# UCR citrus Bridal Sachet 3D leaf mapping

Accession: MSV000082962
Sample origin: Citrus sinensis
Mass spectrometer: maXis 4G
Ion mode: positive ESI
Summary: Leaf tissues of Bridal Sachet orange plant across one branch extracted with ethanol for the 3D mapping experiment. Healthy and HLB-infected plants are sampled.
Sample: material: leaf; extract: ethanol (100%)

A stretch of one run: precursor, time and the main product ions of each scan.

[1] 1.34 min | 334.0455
Mass: 74.974,81.030,85.064,105.033,106.041,107.044,119.034,123.044,129.021,133.060,147.026,165.037,169.132,171.093,197.011,230.945,239.152,252.060,267.006,279.047,280.051,287.853,291.069,297.057,300.151,303.004,306.988,309.022
rel. int.: 68,71,64,1000,125,132,80,125,61,74,55,116,77,61,119,68,58,106,74,61,61,58,71,209,71,55,80,109

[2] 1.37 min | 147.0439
Mass: 91.054,119.051,131.052,145.015,145.057,147.045
rel. int.: 114,167,67,64,81,1000

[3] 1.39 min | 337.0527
Mass: 105.035,121.000,152.062,153.083,231.046,321.014,335.113,335.163,337.052
rel. int.: 59,51,41,30,35,21,28,51,1000

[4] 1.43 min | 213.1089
Mass: 84.961,125.984,146.020,152.104,153.015,154.057,170.022,179.046,194.052,196.128,197.040,213.110
rel. int.: 152,90,100,104,93,135,83,73,111,59,52,1000

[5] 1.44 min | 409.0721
Mass: 105.033,119.035,120.081,145.026,145.066,149.060,153.047,163.104,177.054,185.165,199.038,200.035,203.013,210.070,215.009,233.026,248.126,254.992,264.976,267.001,278.979,290.998,316.119,323.006,372.171,406.835,407.161,409.072
rel. int.: 144,91,99,189,107,119,95,144,539,95,268,86,115,95,222,362,103,86,82,210,95,95,99,91,140,128,128,1000

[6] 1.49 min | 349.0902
Mass: 121.035,121.072,127.037,161.012,167.104,182.088,201.142,218.988,226.116,259.986,260.993,295.048,309.005,310.093,311.145,347.168,349.093
rel. int.: 124,115,133,93,128,106,49,97,106,84,89,89,133,89,75,181,1000

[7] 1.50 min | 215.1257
Mass: 77.044,79.050,84.118,98.974,100.038,104.959,105.032,124.036,142.956,144.050,145.028,147.046,158.993,169.004,171.155,173.977,177.054,178.060,181.073,189.139,192.039,192.959,192.985,193.037,195.046,197.108,206.996,215.125
rel. int.: 17,17,35,58,17,20,184,18,18,26,24,25,18,19,40,21,137,17,20,19,40,29,20,20,17,17,20,1000

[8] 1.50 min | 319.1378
Mass: 105.030,121.056,145.026,148.035,151.067,167.028,237.043,260.129,261.130,271.113,277.037,302.121,317.121,319.137
rel. int.: 69,52,39,28,31,33,43,39,100,52,31,48,33,1000

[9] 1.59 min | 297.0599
Mass: 79.056,105.033,106.037,123.023,123.043,157.011,178.060,191.126,252.054,278.138,279.047,297.060
rel. int.: 25,1000,126,31,31,30,28,26,28,29,69,333

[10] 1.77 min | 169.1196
Mass: 105.033,111.112,129.053,137.032,150.059,150.089,151.075,153.057,155.104,158.994,161.013,163.067,169.118
rel. int.: 69,61,89,130,66,89,95,58,49,43,61,35,1000

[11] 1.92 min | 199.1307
Mass: 86.076,117.019,123.117,127.074,128.951,131.085,135.117,144.058,145.047,149.129,150.019,154.057,157.972,162.135,167.964,176.972,177.031,177.053,177.981,178.058,183.071,185.021,185.046,190.079,190.105,193.084,195.059,199.130
rel. int.: 66,66,57,63,86,83,60,86,75,80,103,75,66,92,95,69,89,123,66,69,60,77,106,75,83,83,97,1000

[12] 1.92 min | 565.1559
Mass: 145.028,149.057,163.033,177.053,178.056,262.056,263.059,283.058,284.084,284.110,293.086,295.059,301.141,309.072,313.072,323.086,349.067,391.188,397.096,398.083,401.752,415.106,433.118,434.122,434.176,437.097,541.030,545.141
rel. int.: 254,98,85,444,119,88,88,430,81,92,112,203,92,122,918,180,136,85,454,88,115,549,1000,136,92,88,149,105

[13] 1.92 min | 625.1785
Mass: 177.035,187.069,243.038,303.048,313.063,325.068,339.087,343.085,349.068,356.072,365.114,367.078,368.083,379.078,405.099,409.085,451.088,457.117,463.121,464.139,466.141,469.124,487.124,523.141,572.864,607.148,622.037,625.182
rel. int.: 139,153,148,699,201,493,158,297,215,182,268,335,167,239,153,335,196,191,268,148,163,230,373,182,163,488,206,1000

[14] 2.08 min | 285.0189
Mass: 92.051,97.028,108.045,113.060,130.026,133.103,150.949,156.011,163.037,173.960,176.982,177.054,192.060,193.119,195.872,199.075,228.021,245.070,257.027,257.088,267.099,271.134,279.028
rel. int.: 60,48,55,68,85,83,38,1000,45,68,50,60,53,68,43,45,43,63,45,85,80,98,33

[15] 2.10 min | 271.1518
Mass: 162.074,165.003,165.080,174.008,177.056,187.059,189.092,195.027,197.007,212.974,219.016,228.030,233.021,240.107,269.128,271.150
rel. int.: 43,41,49,51,41,43,56,68,81,60,36,56,45,60,56,1000

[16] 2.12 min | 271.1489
Mass: 86.094,109.096,125.035,137.131,167.105,201.009,225.066,227.861,243.026,247.084,248.096,271.148
rel. int.: 97,68,75,79,90,75,90,65,86,222,79,1000

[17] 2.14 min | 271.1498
Mass: 83.087,127.115,131.000,146.127,165.067,195.996,202.064,207.112,219.088,241.083,242.997,247.083,258.046,265.098,271.149
rel. int.: 44,57,40,53,55,30,78,49,34,42,30,309,49,38,1000

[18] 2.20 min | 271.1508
Mass: 147.090,153.069,219.018,219.081,229.061,230.979,231.019,237.093,247.086,267.779,271.152
rel. int.: 37,48,39,48,24,35,43,35,111,33,1000

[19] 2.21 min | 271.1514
Mass: 107.089,125.031,127.085,154.995,156.091,179.104,181.115,183.071,229.076,247.076,252.089,271.154
rel. int.: 51,53,46,35,37,62,56,60,60,46,46,1000

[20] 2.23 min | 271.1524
Mass: 203.182,226.058,230.079,247.087,249.094,271.153
rel. int.: 50,75,39,107,66,1000

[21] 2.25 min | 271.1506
Mass: 98.107,121.028,162.051,187.109,224.900,229.085,245.115,247.086,248.083,251.025,252.094,271.151
rel. int.: 43,33,59,37,37,48,31,31,28,33,33,1000

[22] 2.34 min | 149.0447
Mass: 130.984,133.011,149.044
rel. int.: 65,188,1000

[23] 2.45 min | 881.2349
Mass: 149.062,151.073,153.020,177.051,183.114,196.027,244.116,269.038,272.063,275.054,303.088,325.063,354.203,359.102,377.119,461.056,463.138,473.142,529.129,573.007,573.112,590.921,606.770,633.179,634.196,735.185,838.242,881.232
rel. int.: 165,130,225,165,130,135,130,165,180,140,300,180,150,285,425,160,140,130,270,135,155,200,155,515,200,205,155,1000

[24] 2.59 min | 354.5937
Mass: 81.039,85.030,87.053,105.071,106.076,109.031,110.032,127.038,129.015,129.071,133.063,154.962,159.047,170.068,189.041,198.065,213.042,229.061,231.049,232.059,260.009,265.087,287.037,303.091,317.186,325.076,335.110,341.069
rel. int.: 205,72,84,111,84,66,69,1000,66,69,130,99,111,69,99,66,60,63,313,90,63,63,78,114,69,145,148,202

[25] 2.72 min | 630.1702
Mass: 85.030,129.053,147.064,151.076,153.017,177.057,195.027,245.038,301.066,303.084,304.091,331.098,341.031,345.098,377.066,393.043,419.074,431.135,449.141,450.150,463.134,465.143,466.140,476.113,483.117,521.096,612.208,630.170
rel. int.: 280,142,90,110,229,114,83,78,203,1000,207,214,83,78,200,78,78,102,183,80,73,264,97,688,129,97,115,658

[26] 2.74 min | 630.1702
Mass: 147.065,153.017,162.127,177.054,219.021,261.077,287.050,301.070,302.070,303.086,304.088,331.104,341.041,345.098,359.044,377.055,378.058,395.063,431.139,449.139,465.149,466.146,475.101,476.115,609.172,611.194,627.348,630.167
rel. int.: 91,177,62,181,89,65,63,261,131,1000,185,79,103,102,120,235,94,182,68,167,194,63,171,336,76,83,66,381

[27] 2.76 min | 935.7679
Mass: 153.019,177.055,219.017,281.081,286.049,301.070,303.087,304.088,326.010,341.032,345.102,359.044,377.057,395.066,449.137,449.184,464.129,465.138,476.122,503.087,609.190,630.170,630.666,631.170,649.148,667.159,668.159,685.171
rel. int.: 234,88,83,68,92,156,1000,213,92,146,88,228,402,77,151,68,104,207,146,171,125,325,175,190,98,388,107,171

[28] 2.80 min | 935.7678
Mass: 105.019,258.086,286.046,301.070,301.116,302.079,303.086,317.060,318.075,335.039,357.031,358.025,360.018,375.046,393.056,417.052,429.061,431.134,447.123,463.126,464.135,493.152,501.098,609.188,610.186,665.138,666.141,667.156
rel. int.: 74,61,72,1000,107,109,61,127,90,55,61,59,116,131,74,59,96,57,68,238,94,59,57,402,269,157,111,159

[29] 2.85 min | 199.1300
Mass: 111.084,121.097,135.944,158.024,158.956,176.011,199.129
rel. int.: 78,78,113,109,74,47,1000

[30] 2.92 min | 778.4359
Mass: 130.078,137.063,152.083,159.090,192.093,194.136,237.131,244.105,306.187,323.218,334.186,347.074,353.200,464.071,473.058,480.236,492.276,523.311,535.305,549.303,577.299,583.358,662.360,679.446,750.419,761.401,762.411,778.438
rel. int.: 34,34,55,43,30,30,39,49,29,40,209,55,30,29,29,69,35,49,41,57,48,41,43,35,38,61,71,1000

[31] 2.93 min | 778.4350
Mass: 143.119,145.097,177.055,180.046,200.071,207.017,236.154,238.138,258.168,298.163,306.191,334.192,351.225,391.213,513.282,578.281,583.350,591.306,592.350,649.330,662.372,693.982,733.412,734.413,750.420,761.407,775.175,778.437
rel. int.: 32,29,63,35,32,32,31,30,29,35,85,31,47,49,30,43,39,35,44,38,32,42,44,36,58,68,41,1000

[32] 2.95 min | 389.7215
Mass: 92.058,112.074,132.080,143.096,164.046,177.051,185.013,185.102,194.127,195.109,198.083,209.148,228.078,234.064,236.151,292.202,296.993,327.112,340.199,340.710,342.197,354.199,354.700,358.159,361.078,375.729,376.230,389.720
rel. int.: 49,71,100,46,46,68,58,117,54,68,56,73,75,58,51,66,73,51,126,117,83,212,90,49,49,250,219,1000

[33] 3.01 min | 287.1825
Mass: 157.127,177.057,207.113,209.152,243.121,249.041,254.192,268.187,285.182,287.185
rel. int.: 99,103,132,119,103,103,95,66,99,1000

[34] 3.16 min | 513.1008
Mass: 86.008,105.069,119.084,127.049,145.027,147.020,167.095,173.011,177.054,178.066,184.068,192.136,199.043,200.034,259.134,288.976,291.044,307.092,334.065,337.052,337.968,370.113,387.194,391.103,401.970,449.142,495.087,513.104
rel. int.: 127,110,92,136,404,101,114,101,355,123,96,88,140,101,127,92,92,118,114,180,114,154,96,118,83,110,136,1000

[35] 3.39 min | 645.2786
Mass: 147.041,161.030,177.058,178.050,185.134,207.091,250.073,251.965,278.062,282.177,284.190,303.137,322.142,323.178,331.122,359.272,366.272,376.167,377.283,401.176,421.130,483.216,484.231,515.087,525.313,616.078,642.760,645.277
rel. int.: 65,74,57,53,53,60,67,55,60,81,55,53,55,69,112,53,53,69,62,74,79,220,67,79,67,62,57,1000

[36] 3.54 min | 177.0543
Mass: 92.102,117.019,134.036,135.053,138.056,145.027,148.009,149.052,150.012,150.064,162.043,177.056
rel. int.: 54,46,103,61,100,249,100,138,96,88,115,1000

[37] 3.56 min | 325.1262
Mass: 91.056,97.033,102.969,107.082,121.100,137.135,139.113,150.045,158.988,177.058,189.128,197.013,202.986,207.070,208.121,215.061,219.078,226.124,253.062,262.858,265.252,283.066,287.115,306.136,319.018,320.180,325.123
rel. int.: 68,98,68,76,121,117,68,117,91,76,87,102,79,68,121,53,68,98,42,68,91,72,60,72,91,57,1000

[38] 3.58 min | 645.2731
Mass: 127.038,147.041,147.056,167.068,177.052,185.105,199.031,209.075,219.103,251.162,297.075,303.081,337.129,337.989,339.152,393.215,406.163,418.998,475.132,483.209,489.129,511.017,569.097,618.123,627.764,629.627,643.273,645.277
rel. int.: 89,151,109,89,136,85,85,85,171,78,163,78,147,89,105,74,89,93,105,120,101,163,78,85,89,78,93,1000

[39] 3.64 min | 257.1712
Mass: 93.073,95.086,105.069,123.077,180.193,215.065,257.172
rel. int.: 123,137,128,114,132,50,1000

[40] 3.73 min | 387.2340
Mass: 105.032,147.113,167.066,177.049,200.974,225.099,249.130,270.142,313.200,327.219,355.044,385.096,385.220,387.236
rel. int.: 37,28,25,43,29,47,20,43,16,39,25,28,25,1000

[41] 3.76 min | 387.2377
Mass: 164.919,235.112,243.042,256.815,263.101,268.904,291.017,292.223,341.139,354.101,358.918,368.275,371.029,383.709,385.227,385.299,387.235
rel. int.: 48,72,48,59,96,78,56,48,43,62,40,38,54,43,48,70,1000

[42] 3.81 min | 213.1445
Mass: 146.995,213.146
rel. int.: 71,1000

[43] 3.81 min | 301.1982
Mass: 137.056,226.002,238.125,241.146,262.090,263.014,266.201,301.196
rel. int.: 73,110,73,70,70,77,103,1000

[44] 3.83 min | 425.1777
Mass: 128.984,201.002,215.020,229.073,233.053,235.130,244.056,245.147,271.033,275.204,289.052,290.053,291.061,292.044,298.200,302.262,305.016,333.030,356.041,361.092,376.936,394.092,423.123,423.189,423.236,425.176
rel. int.: 52,49,80,83,73,115,59,66,73,59,732,42,59,49,125,87,111,80,62,59,87,80,69,108,208,1000

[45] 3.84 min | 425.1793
Mass: 103.053,158.123,233.994,245.056,261.022,263.070,272.112,289.058,310.261,314.928,331.034,339.071,341.240,343.005,345.049,347.105,352.929,356.173,399.054,423.167,425.179
rel. int.: 69,58,55,47,72,89,80,255,91,61,39,55,58,50,53,91,61,72,39,53,1000

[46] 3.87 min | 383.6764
Mass: 121.098,130.061,144.085,165.031,167.122,177.147,178.141,193.134,206.071,215.965,221.107,224.080,231.128,239.125,276.066,295.096,303.139,306.087,313.134,322.105,359.673,367.132,368.679,369.672,374.671,375.158,382.158,383.674
rel. int.: 36,69,42,35,42,75,48,39,39,51,51,42,51,47,44,38,38,36,38,38,87,39,66,53,313,41,36,1000

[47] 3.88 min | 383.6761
Mass: 130.064,163.087,167.116,198.064,215.047,222.058,224.137,248.089,266.117,280.062,285.131,288.144,312.128,313.141,340.158,352.844,354.151,354.672,360.672,361.664,365.673,367.676,368.661,369.157,374.667,375.176,375.680,383.675
rel. int.: 62,25,23,23,23,33,33,24,31,27,22,24,25,40,26,24,24,68,34,29,28,25,46,26,72,25,27,1000

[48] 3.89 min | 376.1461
Mass: 109.032,130.063,131.053,132.050,136.074,138.022,142.059,170.059,178.033,203.031,210.021,224.032,227.094,261.051,263.090,278.088,286.056,302.109,305.108,308.095,311.663,330.045,331.118,341.143,345.062,367.145,371.036,376.146
rel. int.: 51,314,53,68,55,70,70,75,68,48,70,64,59,66,66,53,62,68,59,77,59,62,51,77,149,123,51,1000

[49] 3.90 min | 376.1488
Mass: 130.065,131.070,132.067,170.060,181.027,226.072,236.030,254.047,275.097,278.091,284.093,285.091,295.077,298.122,307.125,321.034,321.106,323.138,340.136,353.148,357.206,360.081,363.164,366.671,367.129,367.183,374.152,376.146
rel. int.: 332,37,33,64,41,33,40,36,37,43,33,33,33,49,50,34,47,36,46,36,36,46,34,46,73,40,52,1000

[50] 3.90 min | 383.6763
Mass: 130.064,138.022,157.998,160.070,169.039,180.070,208.090,211.059,217.065,225.085,259.056,264.098,268.103,291.091,306.147,313.121,321.162,323.068,324.287,326.658,341.167,361.169,368.669,369.177,374.667,375.170,375.670,383.678
rel. int.: 147,31,35,31,29,36,39,30,47,30,34,31,33,31,36,62,39,30,37,41,73,56,70,67,150,156,62,1000

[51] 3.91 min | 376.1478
Mass: 130.066,131.021,142.063,170.061,171.042,171.063,218.081,224.037,227.963,239.848,266.081,286.050,286.084,293.132,312.125,317.128,320.092,332.042,342.364,343.120,345.052,346.050,351.088,357.029,360.085,361.188,368.150,376.146
rel. int.: 182,42,27,33,29,34,69,34,36,43,72,29,33,29,49,29,32,33,29,29,53,30,41,29,75,34,60,1000
